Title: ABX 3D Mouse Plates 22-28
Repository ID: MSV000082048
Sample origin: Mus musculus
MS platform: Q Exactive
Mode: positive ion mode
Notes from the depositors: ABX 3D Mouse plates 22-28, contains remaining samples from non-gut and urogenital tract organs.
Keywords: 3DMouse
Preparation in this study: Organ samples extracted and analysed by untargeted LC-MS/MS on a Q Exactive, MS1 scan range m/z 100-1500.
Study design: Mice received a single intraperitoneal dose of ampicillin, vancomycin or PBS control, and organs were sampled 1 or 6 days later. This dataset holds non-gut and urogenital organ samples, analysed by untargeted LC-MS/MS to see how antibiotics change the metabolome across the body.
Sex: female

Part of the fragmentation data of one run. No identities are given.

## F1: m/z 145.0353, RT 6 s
56.965;1
60.987;1
62.930;2
78.997;1
84.960;11
97.008;5
102.970;1
103.956;1
104.009;5
118.968;1
121.966;14
122.019;100
123.023;1
126.956;4
145.035;2

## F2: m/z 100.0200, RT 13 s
56.050;2
58.998;55
59.941;3
59.999;5
77.009;30
78.009;3
82.014;100
83.015;7
84.045;3
84.081;14
95.019;3

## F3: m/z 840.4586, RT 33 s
60.064;4
76.905;4
110.071;100
121.104;4
181.109;5
209.104;27
262.141;6
290.161;18
308.171;33
332.964;5
365.922;4
412.718;5

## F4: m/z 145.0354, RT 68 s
62.930;1
72.081;1
78.997;2
84.960;11
85.029;3
97.008;5
98.061;1
102.970;1
104.009;5
118.065;4
121.966;12
122.019;100
126.956;1

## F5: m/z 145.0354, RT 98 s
72.081;7
78.997;1
84.960;13
97.008;8
99.003;1
104.009;4
118.065;1
121.966;12
122.019;100
145.035;1

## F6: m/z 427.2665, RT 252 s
65.953;1
91.910;1
136.062;1
164.001;1
192.027;1
207.080;1
269.072;1
285.066;2
325.134;10
341.130;33
354.163;3
361.878;1
427.267;100

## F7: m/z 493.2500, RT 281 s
177.082;3
184.073;3
220.946;3
235.034;3
347.714;3
411.222;16
429.231;29
447.242;70
447.299;4
464.831;3
465.253;100
466.256;13

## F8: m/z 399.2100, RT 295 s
60.775;6
65.701;5
65.903;7
71.852;6
106.232;7
106.606;7
123.729;8
399.214;100

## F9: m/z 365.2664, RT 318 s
66.973;3
138.055;16
186.174;4
208.234;3
289.974;5
337.690;4
365.267;100

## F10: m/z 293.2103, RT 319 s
67.055;6
71.086;8
81.070;9
88.107;6
93.070;7
95.049;34
95.086;12
99.080;7
105.070;5
109.101;9
121.101;9
125.095;6
133.102;7
149.096;9
151.112;26
155.107;10
163.112;22
177.127;6
179.055;6
223.133;12
275.201;24
293.210;100

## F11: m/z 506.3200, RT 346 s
86.096;26
104.107;82
184.074;100
506.326;8

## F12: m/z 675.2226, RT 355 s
55.935;9
69.059;5
188.925;7
226.942;14
294.726;6
342.159;8
377.191;6
401.825;8
495.160;100
495.226;10
599.274;7

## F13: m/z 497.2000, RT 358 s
86.097;3
104.107;6
136.932;20
154.942;32
172.953;19
184.074;16
190.963;3
192.958;9
210.968;30
228.941;11
228.979;14
313.273;3
343.195;67
344.199;4
347.020;3
361.206;5
363.840;3
423.165;4
479.120;4
479.188;100
480.195;10
497.200;33

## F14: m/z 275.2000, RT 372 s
57.070;15
58.891;8
67.055;16
70.065;9
71.086;8
80.915;10
81.070;15
84.960;12
88.076;18
104.920;9
105.070;13
106.087;14
119.086;19
133.101;15
147.117;14
210.951;9
256.263;17
275.201;100

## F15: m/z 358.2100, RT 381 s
56.965;4
166.001;2
317.179;55
318.181;3
335.190;100
336.193;9
353.202;13

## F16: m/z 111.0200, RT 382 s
57.935;2
69.070;1
70.065;1
70.942;6
72.938;1
77.999;7
78.999;4
79.997;1
87.004;27
88.004;100
88.952;2
89.002;22
96.009;2
97.010;32
98.007;8

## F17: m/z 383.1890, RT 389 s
56.965;15
61.947;6
120.918;6
137.097;6
161.129;7
167.861;6
341.180;10
342.182;14
365.180;100

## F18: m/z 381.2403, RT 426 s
59.041;2
69.040;2
129.048;4
145.042;4
174.201;2
176.022;3
381.241;100

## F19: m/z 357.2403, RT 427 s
57.935;1
74.938;3
80.010;1
89.987;1
113.024;1
115.964;29
133.975;3
201.038;2
217.749;2
315.164;3
316.166;2
357.241;100

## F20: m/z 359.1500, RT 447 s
117.960;27
131.000;24
140.985;27
143.000;14
157.016;18
170.995;17
174.990;33
185.011;54
189.006;52
191.036;12
199.027;19
201.006;15
203.021;41
205.016;13
209.011;13
211.027;16
217.053;13
223.026;17
225.043;13
231.068;15
317.179;25
359.152;100

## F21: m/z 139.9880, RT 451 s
56.965;2
57.935;16
67.935;1
72.937;1
74.097;3
98.961;10
116.972;100
126.967;1
139.988;5

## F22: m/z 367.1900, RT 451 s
116.972;41
116.985;21
131.000;14
143.000;11
145.016;19
157.016;12
158.995;30
170.995;20
173.011;55
174.990;64
177.006;27
181.052;19
185.011;16
187.027;14
189.006;55
191.021;16
199.026;13
285.136;28
303.146;100
321.157;51
326.163;10
339.167;12

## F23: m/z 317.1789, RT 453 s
56.965;6
76.933;4
84.960;4
115.964;18
117.960;19
124.164;3
317.178;100

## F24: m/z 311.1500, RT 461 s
116.984;6
131.000;34
140.985;9
143.000;22
145.016;11
153.021;10
157.016;15
167.037;12
170.995;22
171.031;7
174.990;56
181.052;13
185.011;50
185.047;5
189.006;100
195.068;9
199.026;22
203.021;44
209.084;10
213.041;7
217.037;9
309.137;10

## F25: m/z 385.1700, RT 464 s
131.000;16
140.985;37
143.000;20
157.016;14
167.000;15
169.016;13
170.995;36
174.990;45
177.021;14
185.011;29
186.990;16
189.006;100
191.000;16
197.011;16
203.021;18
205.014;14
209.011;20
211.026;27
215.020;20
223.026;16
237.042;17
385.168;99

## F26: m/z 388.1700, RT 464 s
132.996;11
142.980;42
144.995;19
155.988;8
172.991;35
176.986;44
179.017;8
183.012;9
184.991;8
187.006;19
188.985;8
191.001;100
192.997;20
205.017;19
207.047;8
211.006;18
213.022;21
217.016;19
220.991;8
231.048;9
253.052;8
277.053;9

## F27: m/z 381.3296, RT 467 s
59.003;2
63.886;1
129.048;13
145.043;23
148.044;2
173.010;2
363.318;4
365.299;2
381.329;100

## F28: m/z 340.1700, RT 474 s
132.996;17
142.980;13
144.996;12
159.011;15
169.032;13
171.011;13
172.991;25
173.026;12
176.985;47
185.027;10
187.006;31
191.001;100
192.003;21
192.998;14
201.022;15
205.017;24
213.022;12
227.038;35
228.042;14
241.053;20
337.147;13
340.166;26

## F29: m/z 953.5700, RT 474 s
131.000;7
153.021;14
167.037;17
169.016;12
170.995;28
171.032;12
174.990;40
181.053;7
183.031;7
185.011;39
189.006;100
199.026;17
201.005;15
203.021;32
211.026;7
215.021;12
225.042;41
229.038;12
239.057;27
253.074;7
335.152;17
337.168;81

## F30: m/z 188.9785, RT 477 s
147.116;31
148.087;100
156.970;53
